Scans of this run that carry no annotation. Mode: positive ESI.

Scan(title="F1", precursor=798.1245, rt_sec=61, mz=np.array([160.0755,161.0761,177.1023,622.0238,178.1010,162.0870,115.0530,180.0585,181.1395,623.0247,348.0732,669.0898,156.0802,638.4013]), I=np.array([100,15,12,9,5,5,4,4,4,3,3,3,3,3]))

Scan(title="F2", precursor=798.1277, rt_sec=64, mz=np.array([160.0758,622.0459,177.1001,178.1050,161.0797,216.0665,200.1263]), I=np.array([100,16,14,9,7,6,6]))

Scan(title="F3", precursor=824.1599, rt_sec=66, mz=np.array([622.0265,203.1400,623.0430,132.1004,157.1327,204.1394,621.9342,621.8337,205.1573,268.1246,562.0183,310.1339,566.1307]), I=np.array([100,36,13,12,11,10,9,6,5,5,5,5,4]))

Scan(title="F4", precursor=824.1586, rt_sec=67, mz=np.array([622.0258,203.1385,623.0232,132.0947,624.0435,539.0169,202.1248,483.4836,621.9286,638.0148,189.1150,157.1037,285.0884]), I=np.array([100,46,15,10,9,5,5,5,5,4,4,4,4]))

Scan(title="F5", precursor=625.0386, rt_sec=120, mz=np.array([622.0291,623.0283,540.0040,477.9880,558.0214,475.9916,541.0123,393.9684,415.9734,331.9565]), I=np.array([100,27,17,7,4,3,3,3,2,2]))

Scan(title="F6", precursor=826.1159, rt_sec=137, mz=np.array([622.0240,188.0693,205.0957,623.0307,189.0677,206.1019]), I=np.array([100,63,19,13,7,3]))

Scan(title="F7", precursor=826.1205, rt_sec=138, mz=np.array([622.0269,188.0698,205.0957,623.0314,189.0733,206.1000,146.0599,621.9178]), I=np.array([100,49,21,16,4,4,3,2]))

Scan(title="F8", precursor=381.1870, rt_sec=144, mz=np.array([252.0729,188.0560,162.0788,136.0629,192.0507,234.0626,206.0655,135.0646,183.1150,148.0605,216.0520,132.1001,120.0831,156.0665]), I=np.array([100,63,58,57,53,36,25,17,15,11,10,9,8,8]))

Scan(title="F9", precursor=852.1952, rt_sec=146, mz=np.array([231.1707,622.0295,229.1535,232.1736,116.0699,230.1548,623.0562,185.1635,252.0620,180.0880,116.0512,132.1020,132.8855,408.2121]), I=np.array([100,42,32,15,14,14,6,6,4,4,4,4,3,3]))

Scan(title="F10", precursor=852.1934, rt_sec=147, mz=np.array([231.1683,229.1553,622.0331,232.1713,623.0317,116.0718,132.1068,230.1611,86.0927,624.0512,386.1966,446.2104,537.1357,542.2340]), I=np.array([100,69,58,23,12,12,10,6,6,4,4,3,3,3]))

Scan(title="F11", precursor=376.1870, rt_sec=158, mz=np.array([279.1326,376.1838,280.1341,84.0433,244.1667,84.0784,147.1106,110.0752,136.0739,129.1068,195.1192,167.1138,182.0806,126.0536]), I=np.array([100,29,14,13,10,10,9,9,9,8,7,7,7,7]))

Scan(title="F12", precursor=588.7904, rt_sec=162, mz=np.array([402.2404,216.0960,574.3273,326.1479,473.2662,233.1240,403.2428,215.1169,287.1310,398.1754,415.1889,198.0851,305.1756,199.0731]), I=np.array([100,66,40,38,29,28,26,24,22,21,19,18,17,15]))

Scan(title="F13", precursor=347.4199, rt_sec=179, mz=np.array([110.0712,156.0756,120.0793,169.0981,225.1011,344.1447,86.0934,229.1154,296.1331,136.0625,147.1168,129.1026,141.1017,181.0941]), I=np.array([100,50,44,26,18,18,16,15,15,14,14,13,13,13]))

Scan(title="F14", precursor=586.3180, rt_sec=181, mz=np.array([183.1486,211.1449,244.0927,261.1170,324.2296,212.1504,558.0208,197.1322,147.0769,227.0680,84.0442,129.1031,136.0761,438.2621]), I=np.array([100,96,32,30,22,14,14,13,12,12,11,11,11,10]))

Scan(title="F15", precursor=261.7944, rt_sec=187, mz=np.array([120.0805,116.0716,103.0552,121.0829,91.0549,193.0833,170.0243,197.0448,87.0774,117.0380,201.1263,125.1058,132.0816,132.0125]), I=np.array([100,32,29,11,9,8,7,7,7,6,6,6,6,5]))

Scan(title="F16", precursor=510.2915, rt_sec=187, mz=np.array([213.1225,214.1259,185.0897,129.1002,116.0711,183.1493,136.0751,157.0964,264.1315,241.0826,300.1531,110.0696,282.1454,199.1088]), I=np.array([100,15,14,14,12,9,8,8,7,6,6,6,6,6]))

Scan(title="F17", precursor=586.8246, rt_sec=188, mz=np.array([244.1632,129.1035,585.3245,147.1079,339.2021,357.1750,86.0966,246.0982,558.0113,357.2202,584.3456,245.1748,187.1426,325.1812]), I=np.array([100,16,15,14,13,13,12,10,10,10,9,9,9,8]))

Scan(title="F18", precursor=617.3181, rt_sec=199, mz=np.array([216.0972,360.1892,287.1394,398.1692,101.0737,233.1263,129.1021,105.0656,203.1041,198.0850,129.0634,326.1499,361.1996,217.0959]), I=np.array([100,52,25,22,21,21,20,19,19,17,17,16,16,16]))

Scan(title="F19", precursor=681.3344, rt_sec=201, mz=np.array([344.1814,279.0984,251.1031,211.1412,226.1557,345.1853,681.3392,136.0762,542.2817,280.0997,183.1491,247.1337,542.7854,244.0911]), I=np.array([100,35,26,20,17,16,16,14,11,11,8,8,7,6]))

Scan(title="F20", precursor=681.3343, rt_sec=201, mz=np.array([344.1816,279.1010,211.1448,136.0744,251.1009,345.1855,183.1501,226.1521,300.1916,233.0933,247.1236,542.7974,384.2197,177.0878]), I=np.array([100,31,26,23,17,15,15,12,12,10,10,10,8,7]))

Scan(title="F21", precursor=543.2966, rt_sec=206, mz=np.array([229.1531,202.0827,129.1006,86.0956,523.3204,208.1057,136.0732,110.0725,230.1554,227.1025,201.1176,159.0884,155.0839,141.1002]), I=np.array([100,54,17,16,15,14,11,11,11,10,10,9,9,9]))

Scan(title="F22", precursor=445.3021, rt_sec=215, mz=np.array([185.1647,233.1517,110.0710,129.1007,213.1599,187.1439,132.1003,86.0959,103.0527,159.0938,120.0793,197.1283,314.2119,173.1269]), I=np.array([100,50,41,38,32,32,27,21,20,18,18,18,17,16]))

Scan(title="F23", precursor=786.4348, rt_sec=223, mz=np.array([786.4339,584.3425,244.1265,585.3414,279.1402,147.0729,129.1003,471.2538,584.2935,313.1854,330.1697,83.0606,226.1137,157.0968]), I=np.array([100,50,20,15,11,11,10,10,10,9,8,8,8,8]))

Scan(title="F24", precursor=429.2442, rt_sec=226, mz=np.array([216.1238,187.1084,110.0723,120.0769,211.1409,183.1519,86.0948,129.0999,358.1721,233.1297,215.1400,159.0627,256.1264,136.0730]), I=np.array([100,72,24,22,20,18,17,16,16,15,15,15,13,12]))

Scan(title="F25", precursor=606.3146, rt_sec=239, mz=np.array([199.1436,136.0754,171.1488,129.1009,110.0718,173.1284,200.1446,226.1543,425.7141,377.1856,86.0951,185.1628,362.1977,256.1425]), I=np.array([100,90,62,42,23,23,21,19,18,18,17,16,16,16]))

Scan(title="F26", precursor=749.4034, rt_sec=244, mz=np.array([187.1066,188.1148,226.1155,480.2810,300.1817,215.1384,185.1681,741.6426,147.0735,188.0958,543.2864,517.1902,462.2681,213.1208]), I=np.array([100,21,14,13,10,9,9,9,9,9,9,9,8,8]))

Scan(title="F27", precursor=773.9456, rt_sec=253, mz=np.array([480.2770,481.2808,498.2874,462.2667,482.2785,516.2982,499.2909,463.2703,126.0201,517.3013,355.2637,500.2911]), I=np.array([100,29,23,19,9,8,6,6,3,3,3,2]))

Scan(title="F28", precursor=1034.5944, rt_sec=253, mz=np.array([480.2766,481.2803,498.2870,462.2664,482.2781,1031.5909,516.2978,499.2904,1032.5908,463.2694,517.3013,126.0210,500.2893,483.2807]), I=np.array([100,31,22,18,9,9,9,7,6,6,3,2,2,2]))

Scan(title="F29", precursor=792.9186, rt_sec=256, mz=np.array([480.2773,481.2800,462.2657,126.0189,498.2862,355.2612,482.2797,499.2795,463.2658,464.2631,483.2874,538.2797,337.2486,516.2964]), I=np.array([100,35,26,19,15,13,7,7,7,5,5,5,4,4]))

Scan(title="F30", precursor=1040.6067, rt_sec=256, mz=np.array([480.2769,1031.5883,1032.5916,481.2780,498.2841,516.2995,1033.6005,538.2802,499.2978,462.2688,533.3144,482.2778,500.2782,1034.6129]), I=np.array([100,93,65,43,41,36,27,26,21,18,14,13,10,9]))

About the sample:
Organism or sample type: Mus musculus
MS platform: maXis
Method: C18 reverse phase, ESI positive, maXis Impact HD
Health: healthy
Extract: methanol-water (7:3)
Material: stomach
Background: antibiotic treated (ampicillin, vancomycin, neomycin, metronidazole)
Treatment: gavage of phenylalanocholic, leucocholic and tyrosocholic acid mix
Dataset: Antibiotic Mice All Tissue
Tags: Antibiotics, Bile Acids, Mice tissue
Accession: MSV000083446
